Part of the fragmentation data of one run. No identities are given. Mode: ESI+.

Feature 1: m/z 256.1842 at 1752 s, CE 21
mz,intensity
90.9768,2
194.0094,12
203.0853,15
230.1941,2
256.1842,100

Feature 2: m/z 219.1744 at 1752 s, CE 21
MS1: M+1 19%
mz,intensity
48.9320,8
83.0897,7
151.0323,7
203.0855,78
209.2382,8
210.9949,8
219.1743,100

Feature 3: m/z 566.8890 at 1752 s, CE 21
mz,intensity
67.5535,91
76.1702,85
99.8077,94
106.8208,90
108.6057,99
146.4963,84
166.5350,90
254.6923,99
371.9086,95
482.3767,100
538.8300,91

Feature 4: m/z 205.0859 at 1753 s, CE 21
mz,intensity
46.9683,37
121.1022,37
132.9082,36
149.0234,100
157.8589,37
194.8165,36

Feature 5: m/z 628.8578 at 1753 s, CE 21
mz,intensity
117.1502,79
131.4300,90
237.4268,100
423.3147,85
555.8015,98

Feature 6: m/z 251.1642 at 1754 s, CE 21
mz,intensity
151.9002,11
187.0882,11
190.0960,10
202.2359,10
203.0858,100
237.8512,12
251.1635,49

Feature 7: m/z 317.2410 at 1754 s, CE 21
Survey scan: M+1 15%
mz,intensity
102.1277,37
111.9660,10
133.9962,12
195.0577,13
203.0851,100
237.1422,10
251.9160,11

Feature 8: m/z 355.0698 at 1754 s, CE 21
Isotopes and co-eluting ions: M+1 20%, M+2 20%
mz,intensity
100.0744,8
191.8310,9
203.0853,51
285.0101,21
355.0701,100

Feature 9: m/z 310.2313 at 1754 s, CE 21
mz,intensity
96.0755,15
125.1072,29
151.8477,18
207.1859,40
208.1919,17
287.3068,17
310.2318,100

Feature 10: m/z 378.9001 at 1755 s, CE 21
mz,intensity
52.2095,88
57.4310,98
63.1516,89
73.3149,91
80.5717,85
94.9204,87
107.5316,85
109.2070,86
112.3731,94
164.4861,85
183.6140,100
238.6539,95

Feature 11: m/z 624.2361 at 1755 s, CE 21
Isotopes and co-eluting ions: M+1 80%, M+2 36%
mz,intensity
81.0959,31
105.0867,34
110.0572,30
128.8733,33
158.9640,31
221.0845,45
239.0948,52
240.1520,40
295.1031,47
406.9723,35
418.8739,33
624.2353,100

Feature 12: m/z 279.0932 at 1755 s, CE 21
mz,intensity
80.9480,8
149.0233,100
167.0338,15
203.0851,39
251.0695,9
279.0936,56

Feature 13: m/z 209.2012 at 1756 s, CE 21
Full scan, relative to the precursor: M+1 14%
mz,intensity
68.0936,2
142.9533,2
203.0854,15
209.2011,100

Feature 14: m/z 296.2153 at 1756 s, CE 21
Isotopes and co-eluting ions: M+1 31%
mz,intensity
74.0125,6
78.8949,5
90.9766,13
125.1072,28
207.1855,38
296.2152,100

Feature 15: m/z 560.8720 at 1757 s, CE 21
mz,intensity
63.7613,14
128.1779,14
158.9640,30
178.5473,15
180.2320,15
203.0859,100

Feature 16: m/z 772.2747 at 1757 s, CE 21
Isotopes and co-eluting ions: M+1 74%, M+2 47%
mz,intensity
107.0823,58
211.7719,58
321.7411,60
480.3025,56
656.4808,72
772.2742,100

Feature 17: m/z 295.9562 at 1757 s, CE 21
mz,intensity
90.9768,40
104.9398,13
119.0518,12
122.1142,15
125.1074,47
203.0851,65
207.1858,100
212.8619,12

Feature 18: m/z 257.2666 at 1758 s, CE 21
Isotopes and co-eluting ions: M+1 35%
mz,intensity
115.0422,7
232.1652,8
257.2670,100

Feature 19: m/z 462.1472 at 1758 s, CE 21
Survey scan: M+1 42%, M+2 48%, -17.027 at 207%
mz,intensity
59.1238,76
67.8209,72
72.7596,72
82.4259,89
89.1487,76
284.4972,100
286.9416,79
439.0223,78

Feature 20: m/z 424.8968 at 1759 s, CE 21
mz,intensity
64.9775,18
105.0337,15
111.1018,14
146.8406,14
158.9641,58
203.0856,100
421.1318,16
424.8966,34

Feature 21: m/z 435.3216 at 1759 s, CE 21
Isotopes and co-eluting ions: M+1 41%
mz,intensity
65.0231,17
91.1127,20
162.1899,15
203.0857,100

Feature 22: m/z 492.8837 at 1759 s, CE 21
mz,intensity
64.9775,9
102.1277,100
158.9641,20
230.8378,10
295.0392,9
492.8829,16

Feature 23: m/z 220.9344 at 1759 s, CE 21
mz,intensity
90.9767,41
115.0016,17
193.2353,17
203.0853,100
219.1778,16

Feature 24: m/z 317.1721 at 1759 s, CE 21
mz,intensity
102.1278,82
105.0772,19
136.9430,20
203.0854,100
279.1625,19
317.1723,55

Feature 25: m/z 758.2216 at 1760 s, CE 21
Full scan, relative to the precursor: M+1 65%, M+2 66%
mz,intensity
149.0445,9
167.0552,5
221.0843,7
225.0429,6
239.0948,9
281.0511,8
299.0613,38
341.0186,4
355.0701,15
359.0296,18
415.0364,11
429.0876,14
503.1067,12
758.2206,100

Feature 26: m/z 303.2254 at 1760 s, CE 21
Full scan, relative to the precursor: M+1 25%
mz,intensity
51.3041,36
54.6917,44
56.4429,43
57.7239,41
64.5920,42
69.8288,38
100.2005,41
102.1278,100
178.2043,42
210.1496,42

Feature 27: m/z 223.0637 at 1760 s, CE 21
mz,intensity
54.9958,18
149.0236,32
162.9004,17
223.0636,100

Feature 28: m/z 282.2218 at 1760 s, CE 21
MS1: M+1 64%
mz,intensity
90.9766,19
122.0423,14
141.1508,16
194.1195,16
219.2750,16
282.2215,100

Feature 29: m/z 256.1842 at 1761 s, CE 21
mz,intensity
82.0542,2
104.0711,2
137.9701,2
194.0092,17
202.0655,2
256.1842,100

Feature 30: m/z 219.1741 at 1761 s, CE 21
mz,intensity
68.9119,6
85.9296,7
122.1133,7
203.0854,36
219.1743,100

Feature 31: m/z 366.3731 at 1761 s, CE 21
mz,intensity
62.9844,25
69.7972,23
79.2406,28
85.3474,27
229.3067,24
230.5858,25
366.3735,100

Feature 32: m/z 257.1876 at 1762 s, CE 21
mz,intensity
82.9558,9
181.0763,9
202.0782,48
203.0844,14
257.1876,100

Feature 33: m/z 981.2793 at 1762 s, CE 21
mz,intensity
202.0777,100
399.0362,20
409.2486,21
485.0581,20
624.7649,26
857.6807,24
981.2767,39

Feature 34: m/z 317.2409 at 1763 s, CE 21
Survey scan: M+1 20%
mz,intensity
82.0819,18
102.1276,60
202.0775,100
203.0833,17
243.7538,14

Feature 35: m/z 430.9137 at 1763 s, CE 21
mz,intensity
50.0756,12
150.1405,13
158.9641,32
202.0775,100
202.9521,12

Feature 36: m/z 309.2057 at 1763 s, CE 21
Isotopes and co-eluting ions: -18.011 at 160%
mz,intensity
74.9266,16
202.0773,100
203.0850,32
221.1173,27
309.2062,33

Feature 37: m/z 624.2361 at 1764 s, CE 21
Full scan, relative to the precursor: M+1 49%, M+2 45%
mz,intensity
83.9891,17
141.1187,16
150.0953,17
158.0978,17
181.1466,17
202.0784,100
203.0831,23
221.0843,26
239.0950,28
334.6934,18
369.1246,24
468.1710,18
505.0505,18
624.2350,72

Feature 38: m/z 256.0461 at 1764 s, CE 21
mz,intensity
64.0041,7
67.0987,7
83.9977,8
194.0092,59
202.0778,49
203.0835,6
204.1974,7
256.0461,100

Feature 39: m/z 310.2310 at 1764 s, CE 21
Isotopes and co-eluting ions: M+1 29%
mz,intensity
125.1074,30
150.1057,16
200.1586,17
202.0777,95
203.0830,17
207.1858,30
221.8656,16
237.0285,16
297.6735,17
310.2318,100

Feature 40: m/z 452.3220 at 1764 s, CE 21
mz,intensity
86.0977,17
93.1089,16
142.8469,20
147.8587,15
202.0777,100
203.0854,23
217.1199,16
230.1767,15
264.0945,19

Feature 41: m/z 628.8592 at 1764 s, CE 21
mz,intensity
68.0984,26
155.0221,24
202.0779,100
213.8913,30
339.3989,27
426.4853,23
440.6612,22
523.4852,28
524.1373,25
608.4429,26
624.7837,29

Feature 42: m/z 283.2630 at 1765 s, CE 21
mz,intensity
73.0975,48
78.9510,56
109.0770,52
115.8387,47
124.0365,53
259.2195,51
283.2632,100

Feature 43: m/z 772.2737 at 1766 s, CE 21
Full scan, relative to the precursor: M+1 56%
mz,intensity
85.8776,13
141.0221,13
202.8760,13
203.0854,100
273.2891,14
522.4550,12
562.6137,15
772.2663,18

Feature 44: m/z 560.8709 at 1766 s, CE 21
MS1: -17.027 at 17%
mz,intensity
124.0498,13
158.9644,20
203.0852,100
236.1109,13
278.1912,10
303.6904,13
308.3442,14
357.8078,11
424.8983,12
526.5701,10
543.6466,13

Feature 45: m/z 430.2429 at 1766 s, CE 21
mz,intensity
158.9643,100
171.8037,33
177.9499,28
228.0750,31
235.0360,31
410.9787,33
430.2435,54

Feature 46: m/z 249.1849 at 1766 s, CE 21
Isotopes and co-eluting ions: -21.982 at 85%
mz,intensity
66.9840,11
69.0106,12
203.0855,100
249.1844,59

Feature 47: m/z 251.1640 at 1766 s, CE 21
mz,intensity
98.9844,30
103.1046,18
158.9237,21
251.1637,100

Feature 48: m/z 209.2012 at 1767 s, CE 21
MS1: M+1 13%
mz,intensity
64.0056,2
100.9196,2
146.9904,2
149.0235,3
209.2011,100

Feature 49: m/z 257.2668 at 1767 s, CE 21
mz,intensity
197.9657,7
203.0850,40
257.2667,100

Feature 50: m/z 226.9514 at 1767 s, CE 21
mz,intensity
70.0330,100
72.9561,81
83.9678,76
119.9276,85
143.1452,85
154.1592,89
158.9641,91
169.9744,83
210.1856,96

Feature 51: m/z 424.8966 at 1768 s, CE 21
mz,intensity
78.9575,21
149.8781,19
158.9640,73
203.0852,100
223.9576,21
245.1094,20
288.9202,29
424.8950,55

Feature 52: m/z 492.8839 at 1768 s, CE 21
mz,intensity
102.1276,100
158.9640,16
171.8883,8
187.1106,8
255.8006,7
321.1633,7
492.8825,16

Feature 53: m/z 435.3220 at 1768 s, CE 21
mz,intensity
61.1576,96
92.3333,87
100.7693,91
104.0003,92
107.4611,87
137.4142,85
151.2534,87
161.2511,100
174.1358,93
403.8553,97

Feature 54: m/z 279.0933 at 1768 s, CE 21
mz,intensity
55.9705,10
57.0700,9
62.9985,8
68.8956,10
149.0235,100
167.0340,27
203.0863,52
279.0927,62

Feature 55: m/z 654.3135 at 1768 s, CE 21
mz,intensity
168.0615,100
245.1885,100
335.2606,94
464.9595,100
621.7542,100

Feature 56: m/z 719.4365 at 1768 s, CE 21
mz,intensity
76.9305,86
99.1134,85
112.8645,82
117.0518,83
144.8348,81
146.9031,94
275.0870,100
601.8065,99
634.1529,92
635.5849,91

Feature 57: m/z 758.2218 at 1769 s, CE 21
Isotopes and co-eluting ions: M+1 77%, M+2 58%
mz,intensity
149.0449,10
167.0555,3
221.0849,6
225.0431,5
239.0949,8
281.0513,13
299.0616,38
341.0172,3
355.0696,12
359.0274,20
415.0359,17
429.0889,13
503.1073,11
758.2216,100

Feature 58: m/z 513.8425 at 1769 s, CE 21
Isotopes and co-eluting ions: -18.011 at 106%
mz,intensity
84.0157,88
153.9491,91
386.1945,100
448.3636,91

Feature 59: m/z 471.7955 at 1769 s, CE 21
mz,intensity
70.7160,89
75.5774,90
80.4701,87
85.5460,100
86.9286,82
100.3431,84
103.4898,80
117.5256,98
127.8136,80
314.5930,88
454.0771,99

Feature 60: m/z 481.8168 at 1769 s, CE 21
mz,intensity
55.3333,82
93.0734,93
104.0413,95
122.3840,100
217.6341,100
452.5183,92

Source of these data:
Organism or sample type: Homo sapiens; human cytomegalovirus
Mass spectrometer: Thermo Orbitrap Exploris 240
This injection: treatment: HCMV infection with vehicle (water); method: positive mode, reversed phase C18; time: 72 hours post infection; material: cultured primary fibroblast cells; strain: primary human foreskin fibroblasts (HFF); sample source: Primary human fibroblast cells (HFF)
Project: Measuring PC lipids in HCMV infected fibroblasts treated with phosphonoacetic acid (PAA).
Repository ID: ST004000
